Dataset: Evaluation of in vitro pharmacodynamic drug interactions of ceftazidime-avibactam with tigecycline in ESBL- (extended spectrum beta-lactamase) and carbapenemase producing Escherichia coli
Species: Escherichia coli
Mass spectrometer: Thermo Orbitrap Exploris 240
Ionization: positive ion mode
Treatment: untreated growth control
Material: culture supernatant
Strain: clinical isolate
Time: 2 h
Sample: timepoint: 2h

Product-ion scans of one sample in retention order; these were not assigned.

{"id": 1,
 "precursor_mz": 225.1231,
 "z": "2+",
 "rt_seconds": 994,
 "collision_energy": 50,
 "masses": [50.0391,58.0651,67.0406,73.7447,78.0008,84.0444,84.0805,85.0843,86.0964,98.0606,111.0558,115.5268,155.2606,168.0693,197.1280,225.1258,228.4065,228.4384],
 "heights": [0.09,0.76,0.11,0.09,0.09,0.24,0.11,0.11,0.25,0.10,0.11,0.10,0.09,0.32,0.21,0.19,1.00,0.34]}

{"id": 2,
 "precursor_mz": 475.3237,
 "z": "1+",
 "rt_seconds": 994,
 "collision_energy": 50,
 "masses": [84.0807,90.0391,129.1022,217.2399],
 "heights": [1.00,0.12,0.39,0.12]}

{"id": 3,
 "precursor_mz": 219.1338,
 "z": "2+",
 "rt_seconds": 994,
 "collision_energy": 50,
 "masses": [56.0495,58.7026,60.0441,72.0809,74.0600,84.0808,86.0966,101.2773,173.1290,211.1427,228.4200,245.6600],
 "heights": [0.17,0.14,0.66,0.44,1.00,0.71,0.69,0.12,0.18,0.17,0.63,0.14]}

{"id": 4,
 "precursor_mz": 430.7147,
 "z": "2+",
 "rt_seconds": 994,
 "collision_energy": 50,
 "masses": [113.1120,129.1027,149.5700,197.1039,228.4124,243.4416,251.1577,617.7688],
 "heights": [0.17,0.18,0.16,0.20,1.00,0.15,0.15,0.16]}

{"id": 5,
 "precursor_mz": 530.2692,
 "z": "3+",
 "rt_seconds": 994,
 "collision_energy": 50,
 "masses": [228.4171,487.6600,891.8374,1405.6211],
 "heights": [1.00,0.17,0.14,0.15]}

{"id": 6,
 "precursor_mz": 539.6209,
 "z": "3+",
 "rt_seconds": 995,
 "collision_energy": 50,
 "masses": [228.4035,228.4605,249.6982,505.2365],
 "heights": [1.00,0.53,0.36,0.31]}

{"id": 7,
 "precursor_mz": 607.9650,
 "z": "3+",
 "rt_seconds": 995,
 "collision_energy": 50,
 "masses": [167.5459,228.4126,336.4188,425.1257,506.5979,518.6807],
 "heights": [0.14,1.00,0.17,0.14,0.15,0.14]}

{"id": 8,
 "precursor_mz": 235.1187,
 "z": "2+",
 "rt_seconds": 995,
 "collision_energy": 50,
 "masses": [70.0651,82.0525,83.4470,110.0711,157.5843,218.5723,228.4239,235.1181],
 "heights": [0.18,0.13,0.09,0.56,0.09,0.08,1.00,0.56]}

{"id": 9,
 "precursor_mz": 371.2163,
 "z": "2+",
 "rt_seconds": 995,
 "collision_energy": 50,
 "masses": [84.0809,95.2758,110.0723,114.2163,150.6541,176.9281,228.4123,720.0986],
 "heights": [0.23,0.17,0.20,0.15,0.17,0.20,1.00,0.22]}

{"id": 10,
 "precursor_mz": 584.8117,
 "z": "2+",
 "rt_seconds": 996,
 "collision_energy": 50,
 "masses": [197.6576,228.3808,228.3964,228.4325,228.4509,425.7789,584.8203],
 "heights": [0.52,0.88,0.72,1.00,0.94,0.46,0.92]}

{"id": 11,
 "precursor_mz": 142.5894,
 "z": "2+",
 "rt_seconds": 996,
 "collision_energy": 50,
 "masses": [70.0651,72.0806,83.0602,84.0807,93.0449,110.0714,111.0735,130.0874,132.4402,172.7063,228.4047,228.4353],
 "heights": [0.13,0.09,0.10,0.45,0.11,1.00,0.10,0.09,0.09,0.09,0.40,0.19]}

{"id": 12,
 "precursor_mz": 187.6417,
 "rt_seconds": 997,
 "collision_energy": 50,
 "masses": [65.0934,70.0651,72.0805,84.0807],
 "heights": [0.11,0.30,0.16,1.00]}

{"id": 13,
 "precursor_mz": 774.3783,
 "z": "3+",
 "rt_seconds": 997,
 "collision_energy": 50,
 "masses": [228.4045,228.4352,491.7865,743.6929,752.7169,753.0447,1494.9514],
 "heights": [1.00,0.47,0.21,0.22,0.50,0.43,0.23]}

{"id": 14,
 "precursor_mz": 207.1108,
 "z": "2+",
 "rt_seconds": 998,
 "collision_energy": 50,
 "masses": [54.0836,54.5280,56.0496,57.2192,57.7273,57.8890,84.0445,84.0808,102.0546,110.0712,129.1028,130.0494,228.4073],
 "heights": [0.09,0.07,0.10,0.08,0.09,0.08,0.60,0.37,0.13,1.00,0.09,0.12,0.24]}

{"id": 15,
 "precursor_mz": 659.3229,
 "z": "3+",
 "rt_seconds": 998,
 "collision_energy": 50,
 "masses": [228.4059,434.3151,447.3281,774.8644,911.4476,911.9489],
 "heights": [1.00,0.52,0.47,0.50,0.86,0.72]}

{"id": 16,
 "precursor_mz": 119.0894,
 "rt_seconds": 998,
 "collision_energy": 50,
 "masses": [44.0177,60.8934,71.9390,73.0841,103.0550],
 "heights": [0.20,0.19,0.25,1.00,0.26]}

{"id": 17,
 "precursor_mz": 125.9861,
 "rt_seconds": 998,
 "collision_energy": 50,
 "masses": [41.9618,84.9598],
 "heights": [0.78,1.00]}

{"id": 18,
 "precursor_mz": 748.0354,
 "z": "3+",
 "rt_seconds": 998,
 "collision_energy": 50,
 "masses": [169.6882,228.2029,228.3584,228.4171,228.4792,228.5372,242.7374,363.1989,451.1081,565.6655,1489.3243,1687.2576,1693.2365],
 "heights": [0.14,0.14,0.20,1.00,0.14,0.16,0.14,0.15,0.14,0.18,0.15,0.15,0.15]}

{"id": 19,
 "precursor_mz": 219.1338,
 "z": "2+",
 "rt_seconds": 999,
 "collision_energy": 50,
 "masses": [56.0496,60.0443,72.0808,74.0599,83.0309,84.0810,85.3688,86.0964,92.6479,102.9829,112.9857,118.0858,132.1020,137.8330,173.9244,228.4146,262.9317,324.3802],
 "heights": [0.21,0.81,0.42,1.00,0.16,0.15,0.15,0.59,0.14,0.14,0.15,0.16,0.32,0.15,0.17,0.55,0.13,0.14]}

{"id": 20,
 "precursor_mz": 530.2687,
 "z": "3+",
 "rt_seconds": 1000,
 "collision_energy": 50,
 "masses": [228.4089,228.4375,578.2702,647.3437,669.5853,1529.1000,1540.5977],
 "heights": [1.00,0.47,0.24,0.24,0.25,0.28,0.35]}

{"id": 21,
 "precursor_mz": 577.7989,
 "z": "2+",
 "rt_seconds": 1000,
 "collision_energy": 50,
 "masses": [134.7449,137.3218,228.4175,824.6326,855.2749],
 "heights": [0.17,0.16,1.00,0.18,0.18]}

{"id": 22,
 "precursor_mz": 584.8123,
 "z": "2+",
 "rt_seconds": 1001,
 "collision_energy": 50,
 "masses": [157.2800,172.9431,211.4404,228.4255,249.7080,584.8182],
 "heights": [0.35,0.30,0.27,1.00,0.28,0.52]}

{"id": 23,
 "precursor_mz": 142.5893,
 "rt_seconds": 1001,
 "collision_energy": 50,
 "masses": [43.3453,44.2553,47.2232,51.4921,70.0648,110.0714],
 "heights": [0.34,0.34,0.33,0.31,0.39,1.00]}

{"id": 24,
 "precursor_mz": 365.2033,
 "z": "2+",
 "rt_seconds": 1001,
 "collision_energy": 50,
 "masses": [84.0809,127.0867,155.0814,228.4081,280.1129,327.1017,447.2311,575.3265],
 "heights": [0.91,0.65,0.27,1.00,0.32,0.36,0.59,0.40]}

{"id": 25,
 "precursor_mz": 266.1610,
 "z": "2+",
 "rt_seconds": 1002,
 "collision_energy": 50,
 "masses": [83.0604,84.0807,93.0448,110.0712,129.1022,228.4053,228.4359,248.1503,249.1353,266.1619],
 "heights": [0.07,0.16,0.05,1.00,0.18,0.12,0.05,0.06,0.07,0.09]}

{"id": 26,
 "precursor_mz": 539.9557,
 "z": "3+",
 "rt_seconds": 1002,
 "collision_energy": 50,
 "masses": [174.0872,209.7430,228.4173,1025.3259],
 "heights": [0.05,0.05,1.00,0.05]}

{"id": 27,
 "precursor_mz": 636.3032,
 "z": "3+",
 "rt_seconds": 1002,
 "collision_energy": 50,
 "masses": [171.4169,228.4172],
 "heights": [0.06,1.00]}

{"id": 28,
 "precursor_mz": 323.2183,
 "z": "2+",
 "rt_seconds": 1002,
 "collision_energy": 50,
 "masses": [70.0648,82.7983,84.0807,222.5544,228.4161,286.1382,435.6812,524.6475],
 "heights": [0.14,0.11,1.00,0.13,0.46,0.14,0.11,0.15]}

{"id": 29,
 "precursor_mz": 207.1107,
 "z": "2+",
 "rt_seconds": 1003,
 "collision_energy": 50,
 "masses": [53.7199,64.1451,83.0604,84.0441,84.0805,94.7392,95.4369,102.0551,103.2282,110.0712,113.4434,130.0503,228.4175,327.4500,402.8120],
 "heights": [0.09,0.09,0.16,0.53,0.56,0.09,0.08,0.15,0.08,1.00,0.09,0.17,0.83,0.11,0.10]}

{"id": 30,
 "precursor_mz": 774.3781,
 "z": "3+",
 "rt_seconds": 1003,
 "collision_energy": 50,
 "masses": [205.5416,228.4177,752.7151,753.0458,753.3846,1075.3773],
 "heights": [0.14,1.00,0.20,0.43,0.19,0.16]}

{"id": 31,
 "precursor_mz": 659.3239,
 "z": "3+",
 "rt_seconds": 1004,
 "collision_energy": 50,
 "masses": [213.2154,228.4099,826.9130,1023.5209,1455.6246,1686.0823],
 "heights": [0.08,1.00,0.10,0.10,0.11,0.10]}

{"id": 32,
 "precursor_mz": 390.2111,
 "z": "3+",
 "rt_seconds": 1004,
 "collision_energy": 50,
 "masses": [153.7275,228.4174,307.6770,495.3583],
 "heights": [0.10,1.00,0.08,0.09]}

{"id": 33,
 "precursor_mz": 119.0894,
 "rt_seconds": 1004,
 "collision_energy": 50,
 "masses": [66.5536,72.0809,72.1145,73.0842,82.8654,83.6491],
 "heights": [0.29,0.35,0.28,1.00,0.27,0.31]}

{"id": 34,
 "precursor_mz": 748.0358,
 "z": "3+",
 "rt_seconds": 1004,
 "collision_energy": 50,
 "masses": [228.3880,228.4051,228.4700,246.5586,258.8708,448.1636,685.2626,967.7042],
 "heights": [0.53,1.00,0.48,0.26,0.22,0.31,0.28,0.30]}

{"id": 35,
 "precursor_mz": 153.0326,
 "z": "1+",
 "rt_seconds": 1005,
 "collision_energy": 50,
 "masses": [70.9795,84.0111,88.9901,102.0217,107.0007,112.0065,125.0378,130.0167],
 "heights": [1.00,0.89,0.74,0.32,0.21,0.62,0.16,0.68]}

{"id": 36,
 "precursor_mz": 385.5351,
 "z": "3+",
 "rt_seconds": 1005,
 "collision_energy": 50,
 "masses": [129.1015,138.4545,228.4053,228.4652,365.6906,417.0653,622.1628,748.8945,790.6031],
 "heights": [0.75,0.70,1.00,0.64,0.62,0.76,0.75,0.68,0.72]}

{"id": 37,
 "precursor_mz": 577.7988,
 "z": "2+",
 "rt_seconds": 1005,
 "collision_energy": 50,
 "masses": [122.7814,124.1512,127.0873,140.3771,179.1141,204.7249,210.1625,228.4138,289.7838,429.8583,626.5035,1068.1979],
 "heights": [0.25,0.22,0.48,0.22,0.23,0.24,0.25,1.00,0.26,0.27,0.24,0.26]}

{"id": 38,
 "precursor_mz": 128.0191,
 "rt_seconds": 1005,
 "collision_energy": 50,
 "masses": [55.0544,82.0650,100.0253,100.0758],
 "heights": [0.35,1.00,0.11,0.26]}

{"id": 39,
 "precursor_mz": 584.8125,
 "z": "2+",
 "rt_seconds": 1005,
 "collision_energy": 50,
 "masses": [177.8449,228.4102,584.8154],
 "heights": [0.16,1.00,0.25]}

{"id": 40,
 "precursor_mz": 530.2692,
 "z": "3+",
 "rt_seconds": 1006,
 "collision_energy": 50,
 "masses": [167.6420,184.5702,228.4065,312.5302,450.9972,469.3064,736.5571,1289.8228,1296.9188],
 "heights": [0.27,0.31,1.00,0.37,0.46,0.31,0.33,0.30,0.31]}

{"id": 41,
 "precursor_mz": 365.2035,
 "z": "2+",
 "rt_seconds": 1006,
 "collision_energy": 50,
 "masses": [84.0808,112.0867,121.7393,127.0864,129.1040,203.9434,221.2096,228.4001,228.4322,255.5662,375.8411,429.2159,440.4259,447.2351,575.3231,642.7241],
 "heights": [0.60,0.27,0.25,0.48,0.29,0.26,0.26,0.81,1.00,0.25,0.25,0.24,0.28,0.46,0.40,0.25]}

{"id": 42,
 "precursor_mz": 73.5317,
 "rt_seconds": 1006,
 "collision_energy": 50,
 "masses": [40.0557,40.0822,41.5419,42.2983,46.0649,51.9634,55.4389,56.0495,56.0576,57.0335,60.5329],
 "heights": [0.20,0.18,0.19,0.18,0.23,0.23,0.18,1.00,0.76,0.35,0.17]}

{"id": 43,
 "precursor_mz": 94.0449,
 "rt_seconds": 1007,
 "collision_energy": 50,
 "masses": [42.0338,55.9010,62.0238,67.0213,71.0290,82.0139,83.0387,94.0454],
 "heights": [0.11,0.05,0.90,0.07,1.00,0.12,0.06,0.06]}

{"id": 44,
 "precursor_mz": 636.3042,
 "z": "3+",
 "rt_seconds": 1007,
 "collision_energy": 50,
 "masses": [227.8811,228.4110,447.2137,675.3407,1104.6384,1662.1230,1853.5775],
 "heights": [0.48,1.00,0.50,0.70,0.52,0.66,0.53]}

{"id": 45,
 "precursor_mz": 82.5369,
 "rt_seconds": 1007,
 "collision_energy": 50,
 "masses": [67.0773,69.0427,80.1885],
 "heights": [1.00,0.80,0.80]}

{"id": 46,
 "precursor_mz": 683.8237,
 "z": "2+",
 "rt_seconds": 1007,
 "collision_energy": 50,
 "masses": [185.9045,228.4177,345.1796,472.1428,1173.3564],
 "heights": [0.15,1.00,0.17,0.18,0.16]}

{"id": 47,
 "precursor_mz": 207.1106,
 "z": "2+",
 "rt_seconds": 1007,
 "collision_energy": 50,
 "masses": [78.3412,80.5964,110.0715,131.3559,220.1239,228.4205,243.3296,351.8109],
 "heights": [0.35,0.42,1.00,0.37,0.34,0.87,0.39,0.37]}

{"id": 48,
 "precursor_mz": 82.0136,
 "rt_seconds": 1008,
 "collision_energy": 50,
 "masses": [41.3411,50.6820],
 "heights": [1.00,0.90]}

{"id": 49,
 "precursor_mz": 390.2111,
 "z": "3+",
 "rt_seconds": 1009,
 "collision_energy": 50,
 "masses": [211.8104,228.4178,313.0782,412.7837,1081.2699],
 "heights": [0.13,1.00,0.13,0.12,0.18]}

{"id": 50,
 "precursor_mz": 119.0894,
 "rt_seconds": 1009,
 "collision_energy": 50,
 "masses": [49.9647,55.0573,56.0578,72.0807,73.0843,106.0844],
 "heights": [0.27,0.27,0.48,0.33,1.00,0.29]}

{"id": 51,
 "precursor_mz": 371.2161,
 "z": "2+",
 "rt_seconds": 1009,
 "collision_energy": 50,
 "masses": [80.9059,84.0809,228.4054,228.4362],
 "heights": [0.24,1.00,0.90,0.49]}
